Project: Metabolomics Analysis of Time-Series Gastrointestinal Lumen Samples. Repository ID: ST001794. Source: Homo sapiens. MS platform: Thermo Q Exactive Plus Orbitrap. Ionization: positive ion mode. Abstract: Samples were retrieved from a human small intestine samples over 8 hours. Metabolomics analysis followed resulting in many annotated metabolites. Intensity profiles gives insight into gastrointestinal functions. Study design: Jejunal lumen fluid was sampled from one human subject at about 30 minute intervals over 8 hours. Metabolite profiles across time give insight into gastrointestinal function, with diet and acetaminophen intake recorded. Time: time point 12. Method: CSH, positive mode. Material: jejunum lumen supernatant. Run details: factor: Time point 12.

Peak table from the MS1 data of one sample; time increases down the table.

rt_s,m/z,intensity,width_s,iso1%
91,648.2823,1.7e5,2,-
91,1034.6545,1.5e5,1,-
91,554.3951,1.2e5,2,-
92,534.3660,5.6e5,3,25
92,259.1486,4.8e5,7,-
92,539.3213,4.0e5,3,-
92,342.3016,3.3e5,3,-
92,214.1062,2.8e5,4,-
92,654.2994,2.3e5,3,-
92,187.0623,2.0e5,7,-
92,511.3608,2.7e5,4,-
92,305.2489,1.8e5,5,-
92,212.0751,1.7e5,6,-
92,236.1686,1.4e5,4,-
92,224.2017,1.3e5,6,-
92,200.1928,1.3e5,6,-
92,178.1234,1.2e5,4,-
92,214.1456,4.3e5,9,-
92,214.0303,3.5e5,3,-
92,547.3610,3.3e5,4,-
92,288.9232,2.7e5,3,-
93,216.0956,5.3e5,8,-
93,411.3234,2.0e5,2,-
93,350.2555,2.0e5,4,-
93,200.0746,1.7e5,4,-
93,436.3442,1.5e5,4,-
93,226.9522,1.4e5,3,-
93,258.0987,1.4e5,4,-
93,125.9867,1.7e5,5,-
94,375.3231,7.2e5,3,27
94,448.2927,4.5e5,3,-
94,403.2340,3.7e5,4,-
94,450.3600,2.5e5,3,-
94,144.9827,2.5e5,6,-
94,436.2830,1.7e5,4,-
94,698.4340,1.6e5,2,-
94,188.0554,1.5e5,4,-
94,400.3334,3.4e5,3,-
94,192.1391,1.9e5,6,-
94,149.0239,1.6e5,6,-
94,296.2596,1.5e5,8,-
94,242.1217,1.5e5,3,-
94,531.3313,1.3e5,2,-
94,122.0969,1.3e5,5,-
95,332.3324,1.0e6,3,28
95,541.3317,4.8e5,3,89
95,184.0743,4.0e5,3,-
95,566.3953,3.9e5,3,-
95,680.3149,3.1e5,5,-
95,1133.6770,2.9e5,3,-
95,136.0824,2.8e5,3,-
95,602.2975,2.2e5,7,-
95,674.2974,2.2e5,1,-
95,580.4119,2.1e5,2,-
96,130.8375,1.1e6,3,-
96,805.0155,1.0e6,3,117
96,1017.6922,8.7e5,2,60
96,130.8407,7.6e5,3,-
96,606.3111,5.4e5,5,42
96,520.3431,5.1e5,11,38
96,214.0359,4.0e5,4,-
96,839.0083,3.7e5,2,-
96,792.0069,2.9e5,2,138
96,625.4571,2.6e5,2,-
96,131.0883,1.7e5,2,-
96,504.3460,5.9e5,2,-
96,1066.1924,4.7e5,2,-
96,802.0073,2.9e5,2,-
96,136.0853,1.4e5,5,-
96,125.1078,1.2e5,7,-
96,634.4548,4.0e5,5,-
96,561.3173,3.3e5,3,-
96,552.3212,3.0e5,3,-
97,214.1489,5.3e5,16,-
98,507.3309,8.7e5,2,-
98,366.3383,6.8e5,3,-
98,396.3486,6.8e5,3,-
98,424.3436,5.5e5,2,-
98,542.4439,5.1e5,2,-
98,570.3547,5.0e5,2,-
98,125.5916,3.6e5,2,-
98,485.3487,3.6e5,3,-
98,411.3240,2.8e5,4,-
98,572.3740,1.6e5,2,-
98,639.4625,1.0e6,3,-
98,528.4276,7.4e5,4,-
98,428.3385,6.7e5,4,-
98,347.1997,6.6e5,3,-
98,410.3644,6.4e5,4,-
98,122.0686,5.6e5,2,-
98,304.1773,4.9e5,3,-
98,435.2529,4.5e5,2,-
98,412.3437,4.3e5,3,-
98,147.0809,3.8e5,3,-
98,158.0238,2.1e5,3,-
98,125.5939,1.5e5,3,-
99,158.0317,2.1e5,2,-
99,514.4117,2.0e5,3,-
99,382.3333,1.8e5,4,-
99,371.1674,1.6e5,3,-
99,135.1020,7.1e5,16,-
99,391.2262,6.5e5,4,-
99,340.2859,5.1e5,5,-
99,209.1180,4.1e5,2,-
99,231.1103,2.1e5,5,-
99,315.1816,1.6e5,3,-
99,480.3456,6.7e5,4,17
99,461.3579,6.1e5,4,-
99,385.3156,4.5e5,2,-
99,291.2330,3.1e5,3,-
100,594.3790,7.3e5,4,-
100,471.3895,3.9e5,3,-
100,194.1183,4.9e5,121,-
100,422.3128,1.4e5,2,-
101,172.1338,2.1e5,2,-
101,595.3823,1.7e5,5,-
101,399.2523,4.5e5,2,-
101,394.2968,1.6e5,3,-
101,613.3302,1.3e5,3,-
102,375.3231,8.0e5,3,19
102,151.0971,2.2e5,38,-
102,449.3005,1.5e5,2,-
102,442.3391,1.2e5,3,-
102,144.9828,2.5e5,34,-
102,513.3663,1.5e5,2,-
102,521.3453,1.2e5,1,-
103,124.0873,1.4e5,3,-
103,460.2827,1.2e5,3,-
103,482.3626,4.6e5,4,28
103,167.1549,1.4e5,6,-
104,196.1797,1.5e5,7,-
104,214.0748,3.4e5,42,-
104,391.2262,4.1e5,3,28
104,491.2940,1.9e5,4,27
104,188.0553,1.7e5,30,-
104,377.2583,1.3e5,2,-
105,284.3325,3.5e5,3,-
105,242.1218,1.9e5,34,-
106,135.1021,6.7e5,9,-
106,440.3156,1.5e5,2,-
106,278.8945,1.4e5,5,-
107,178.1234,1.2e5,29,-
107,167.0135,1.2e5,4,-
107,536.3728,2.6e5,4,-
107,427.2681,2.3e5,3,-
107,519.3268,1.5e5,4,-
107,422.3129,1.4e5,5,-
107,450.3447,1.3e5,3,-
108,570.3557,3.2e5,3,30
108,594.3101,2.3e5,4,44
108,510.5598,1.2e5,3,-
108,127.5867,6.2e5,4,-
108,600.3270,5.7e5,4,29
108,127.5898,4.1e5,4,-
108,1041.6903,3.9e5,2,66
108,510.1444,1.7e5,4,-
108,127.8376,1.7e5,4,-
108,307.2281,1.7e5,4,-
108,196.1807,1.6e5,10,-
108,590.2977,1.6e5,4,-
109,214.1502,4.4e5,3,-
109,668.3149,1.6e5,4,23
109,324.2909,5.3e5,4,24
109,506.3628,2.2e5,4,39
109,402.3593,1.4e5,3,-
109,214.0679,1.3e5,22,-
110,304.3010,6.6e5,3,21
111,214.1096,2.1e5,14,-
111,468.3107,3.2e5,3,-
111,142.0043,2.7e5,7,-
111,135.1021,6.3e5,2,-
111,258.0987,1.5e5,30,-
111,560.4177,1.4e5,5,21
111,213.2286,1.3e5,9,-
111,214.9576,1.3e5,11,-
112,141.1392,1.3e5,22,-
112,674.4416,1.2e5,5,-
112,456.3702,1.1e6,6,25
112,340.2860,1.1e6,5,21
112,368.3174,1.0e6,5,21
112,351.2520,8.9e5,3,26
112,516.3915,5.5e5,5,33
112,389.2679,5.2e5,6,24
112,500.3967,3.0e5,4,28
112,508.3783,2.5e5,5,43
112,454.3910,2.4e5,5,30
112,227.1285,2.1e5,5,-
112,498.4173,1.7e5,5,36
112,329.2701,1.5e5,3,-
113,464.3155,8.1e5,4,32
113,345.2414,6.9e5,5,22
113,411.3116,4.4e5,5,25
113,541.3371,1.9e5,3,37
113,196.1798,1.7e5,19,-
113,367.2860,1.2e5,4,-
114,433.2942,2.4e5,11,35
114,214.0371,2.1e5,4,-
114,424.8984,1.3e5,10,-
114,326.3795,5.9e5,3,23
114,135.0810,2.8e5,3,-
